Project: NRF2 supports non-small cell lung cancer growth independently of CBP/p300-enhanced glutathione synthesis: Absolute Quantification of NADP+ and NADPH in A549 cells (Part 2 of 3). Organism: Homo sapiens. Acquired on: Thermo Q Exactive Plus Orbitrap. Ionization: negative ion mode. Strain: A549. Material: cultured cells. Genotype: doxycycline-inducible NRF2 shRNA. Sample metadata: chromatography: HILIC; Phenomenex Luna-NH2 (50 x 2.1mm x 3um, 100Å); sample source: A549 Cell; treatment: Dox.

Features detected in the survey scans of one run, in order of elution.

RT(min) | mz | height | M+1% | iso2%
2.49 | 172.081 | 1.7e5 | - | -
2.50 | 94.981 | 1.1e6 | - | -
2.50 | 132.982 | 7.9e5 | - | -
2.50 | 76.970 | 3.6e5 | - | -
2.50 | 96.977 | 4.6e5 | - | -
2.53 | 84.951 | 1.3e6 | - | -
2.53 | 568.977 | 7.7e4 | - | -
2.54 | 94.981 | 1.0e6 | - | -
2.54 | 73.030 | 4.8e5 | - | -
2.55 | 96.977 | 4.4e5 | - | -
2.56 | 99.007 | 3.4e5 | - | -
2.57 | 65.015 | 6.7e5 | - | -
2.57 | 155.947 | 1.3e6 | - | -
2.57 | 172.081 | 1.7e5 | - | -
2.58 | 485.313 | 9.4e4 | 30 | -
2.59 | 76.970 | 3.3e5 | - | -
2.60 | 156.991 | 1.3e6 | - | -
2.60 | 84.951 | 1.1e6 | - | -
2.61 | 175.043 | 1.3e6 | - | -
2.62 | 175.043 | 1.2e6 | - | -
2.62 | 132.982 | 7.1e5 | - | -
2.62 | 65.015 | 5.1e5 | - | -
2.65 | 65.015 | 5.5e5 | - | -
2.65 | 135.971 | 5.2e5 | - | -
2.65 | 156.991 | 1.3e6 | - | -
2.65 | 84.951 | 1.2e6 | - | -
2.65 | 94.981 | 1.0e6 | - | -
2.65 | 99.007 | 3.5e5 | - | -
2.66 | 73.030 | 5.5e5 | - | -
2.67 | 76.970 | 3.4e5 | - | -
2.68 | 235.953 | 1.0e5 | - | -
2.68 | 410.988 | 7.0e4 | - | -
2.68 | 132.982 | 6.5e5 | - | -
2.69 | 84.951 | 1.4e6 | - | -
2.69 | 155.947 | 1.3e6 | - | -
2.69 | 644.963 | 6.9e4 | - | -
2.69 | 175.043 | 1.2e6 | - | -
2.71 | 155.947 | 1.3e6 | - | -
2.71 | 76.970 | 3.1e5 | - | -
2.72 | 175.043 | 1.2e6 | - | -
2.72 | 154.942 | 9.7e4 | - | -
2.72 | 94.981 | 9.9e5 | - | -
2.72 | 135.971 | 4.7e5 | - | -
2.72 | 141.012 | 4.0e5 | - | -
2.72 | 407.281 | 1.1e5 | - | -
2.73 | 83.025 | 3.0e5 | - | -
2.73 | 216.986 | 8.6e4 | - | -
2.73 | 172.081 | 1.2e5 | - | -
2.74 | 156.991 | 1.1e6 | - | -
2.75 | 73.030 | 5.3e5 | - | -
2.75 | 175.043 | 1.3e6 | - | -
2.75 | 76.970 | 3.5e5 | - | -
2.78 | 84.951 | 1.2e6 | - | -
2.78 | 61.021 | 9.2e4 | - | -
2.78 | 156.991 | 1.1e6 | - | -
2.78 | 65.015 | 5.1e5 | - | -
2.78 | 141.012 | 3.7e5 | - | -
2.79 | 132.982 | 6.2e5 | - | -
2.79 | 76.970 | 3.7e5 | - | -
2.80 | 173.958 | 9.8e5 | - | -
2.80 | 172.966 | 6.9e4 | - | -
2.81 | 65.015 | 4.6e5 | - | -
2.81 | 172.082 | 1.0e5 | - | -
2.81 | 155.947 | 1.4e6 | - | -
2.81 | 526.350 | 3.0e5 | 34 | 10
2.83 | 68.996 | 1.5e5 | - | -
2.83 | 135.971 | 4.3e5 | - | -
2.83 | 76.970 | 3.3e5 | - | -
2.83 | 512.333 | 9.7e4 | 22 | -
2.84 | 156.991 | 1.1e6 | - | -
2.84 | 73.030 | 5.6e5 | - | -
2.84 | 115.004 | 3.3e5 | - | -
2.84 | 155.002 | 2.8e5 | - | -
2.84 | 71.014 | 2.1e5 | - | -
2.85 | 189.052 | 1.3e5 | - | -
2.86 | 203.068 | 7.3e4 | - | -
2.87 | 84.951 | 1.1e6 | - | -
2.88 | 94.981 | 1.1e6 | - | -
2.88 | 76.970 | 3.4e5 | - | -
2.89 | 141.012 | 3.5e5 | - | -
2.90 | 132.982 | 5.5e5 | - | -
2.93 | 71.014 | 2.1e5 | - | -
2.94 | 84.951 | 1.2e6 | - | -
2.95 | 172.950 | 7.3e4 | - | -
2.95 | 175.043 | 1.2e6 | - | -
2.95 | 156.991 | 9.4e5 | - | -
2.95 | 545.016 | 1.4e5 | - | -
2.95 | 293.892 | 7.4e4 | - | -
2.96 | 133.015 | 3.3e5 | - | -
2.96 | 172.081 | 9.0e4 | - | -
2.96 | 94.981 | 1.1e6 | - | -
2.96 | 73.030 | 5.3e5 | - | -
2.96 | 76.970 | 3.6e5 | - | -
2.96 | 172.096 | 9.6e4 | - | -
2.96 | 61.021 | 9.1e4 | - | -
2.99 | 329.031 | 1.6e5 | - | -
2.99 | 154.954 | 1.0e5 | - | -
2.99 | 193.054 | 9.5e4 | - | -
2.99 | 73.030 | 5.2e5 | - | -
2.99 | 387.027 | 1.0e5 | - | -
3.00 | 84.951 | 1.0e6 | - | -
3.01 | 156.991 | 8.9e5 | - | -
3.01 | 256.919 | 1.5e5 | - | -
3.01 | 172.081 | 8.6e4 | - | -
3.01 | 173.958 | 1.1e6 | - | -
3.01 | 78.959 | 5.6e5 | - | -
3.01 | 234.922 | 2.9e5 | - | -
3.01 | 233.978 | 2.4e5 | 27 | -
3.01 | 71.014 | 2.2e5 | - | -
3.01 | 310.957 | 8.0e4 | - | -
3.02 | 155.947 | 1.7e6 | - | -
3.03 | 94.981 | 1.1e6 | - | -
3.03 | 132.982 | 5.4e5 | - | -
3.03 | 96.970 | 2.4e5 | - | -
3.03 | 214.914 | 9.6e4 | - | -
3.05 | 71.014 | 2.5e5 | - | -
3.05 | 154.942 | 1.2e5 | - | -
3.05 | 193.054 | 1.0e5 | - | -
3.05 | 76.970 | 3.3e5 | - | -
3.05 | 130.051 | 2.7e5 | - | -
3.05 | 192.018 | 1.7e5 | - | -
3.06 | 232.011 | 7.2e5 | 5 | -
3.06 | 96.970 | 4.2e5 | - | -
3.06 | 307.997 | 2.3e5 | - | -
3.06 | 390.000 | 1.2e5 | - | -
3.06 | 314.014 | 1.1e5 | - | -
3.06 | 61.021 | 8.3e4 | - | -
3.06 | 247.976 | 7.8e4 | - | -
3.06 | 243.062 | 8.6e4 | - | -
3.06 | 214.969 | 7.2e4 | - | -
3.07 | 613.141 | 2.2e5 | 26 | -
3.07 | 231.062 | 2.0e5 | - | -
3.07 | 261.073 | 1.1e5 | - | -
3.07 | 218.963 | 3.2e5 | - | -
3.07 | 172.950 | 8.5e4 | - | -
3.07 | 172.952 | 8.4e4 | - | -
3.08 | 142.021 | 2.0e6 | - | -
3.08 | 188.057 | 1.4e6 | 7 | -
3.08 | 94.981 | 1.0e6 | - | -
3.08 | 117.020 | 9.1e5 | - | -
3.08 | 73.030 | 6.1e5 | - | -
3.08 | 161.046 | 7.7e5 | - | -
3.09 | 218.067 | 4.8e5 | 9 | -
3.09 | 272.009 | 2.7e5 | - | -
3.09 | 175.038 | 2.1e5 | - | -
3.09 | 156.031 | 1.4e5 | - | -
3.09 | 196.023 | 1.0e5 | - | -
3.10 | 130.051 | 1.4e6 | 6 | -
3.10 | 88.041 | 5.3e5 | 5 | -
3.10 | 114.020 | 2.4e5 | - | -
3.10 | 256.044 | 2.1e5 | - | -
3.10 | 278.026 | 1.3e5 | - | -
3.10 | 354.012 | 9.1e4 | - | -
3.10 | 201.077 | 7.3e4 | - | -
3.11 | 147.030 | 1.1e6 | - | -
3.11 | 351.518 | 2.0e5 | - | -
3.11 | 129.020 | 1.2e6 | - | -
3.11 | 134.018 | 1.1e6 | - | -
3.11 | 628.057 | 6.8e5 | 21 | 5
3.11 | 300.049 | 4.9e5 | 9 | -
3.11 | 302.534 | 2.2e5 | 29 | -
3.11 | 173.046 | 1.5e5 | - | -
3.11 | 67.344 | 1.4e5 | - | -
3.11 | 177.040 | 1.4e5 | - | -
3.11 | 710.060 | 8.6e4 | - | -
3.12 | 167.002 | 2.2e5 | - | -
3.12 | 72.993 | 1.8e5 | - | -
3.12 | 191.056 | 1.0e5 | - | -
3.12 | 704.044 | 9.7e4 | - | -
3.12 | 189.077 | 8.7e4 | - | -
3.12 | 227.093 | 7.1e4 | - | -
3.12 | 89.025 | 7.6e5 | - | -
3.12 | 145.051 | 3.9e5 | 8 | -
3.12 | 175.061 | 3.5e5 | - | -
3.12 | 163.025 | 6.9e4 | - | -
3.13 | 156.991 | 8.1e5 | - | -
3.13 | 84.951 | 7.4e5 | - | -
3.13 | 187.062 | 9.7e4 | - | -
3.13 | 94.981 | 9.9e5 | - | -
3.13 | 96.960 | 9.3e5 | - | -
3.13 | 131.035 | 8.9e5 | 6 | -
3.13 | 173.082 | 1.0e5 | - | -
3.14 | 85.030 | 6.7e5 | - | -
3.14 | 159.067 | 2.1e5 | - | -
3.14 | 62.785 | 7.3e4 | - | -
3.15 | 236.988 | 1.4e5 | - | -
3.15 | 73.030 | 1.8e6 | 3 | -
3.15 | 72.993 | 7.4e5 | - | -
3.15 | 215.018 | 2.4e5 | - | -
3.15 | 99.009 | 2.1e5 | - | -
3.15 | 247.040 | 1.2e5 | - | -
3.15 | 312.986 | 9.3e4 | - | -
3.15 | 154.997 | 8.8e4 | - | -
3.15 | 306.980 | 8.0e4 | - | -
3.16 | 142.021 | 2.0e6 | - | -
3.16 | 89.025 | 1.7e6 | 3 | -
3.16 | 587.031 | 6.3e5 | 16 | 6
3.16 | 112.041 | 5.2e5 | - | -
3.16 | 230.982 | 2.1e5 | 12 | -
3.16 | 384.957 | 2.0e5 | 18 | -
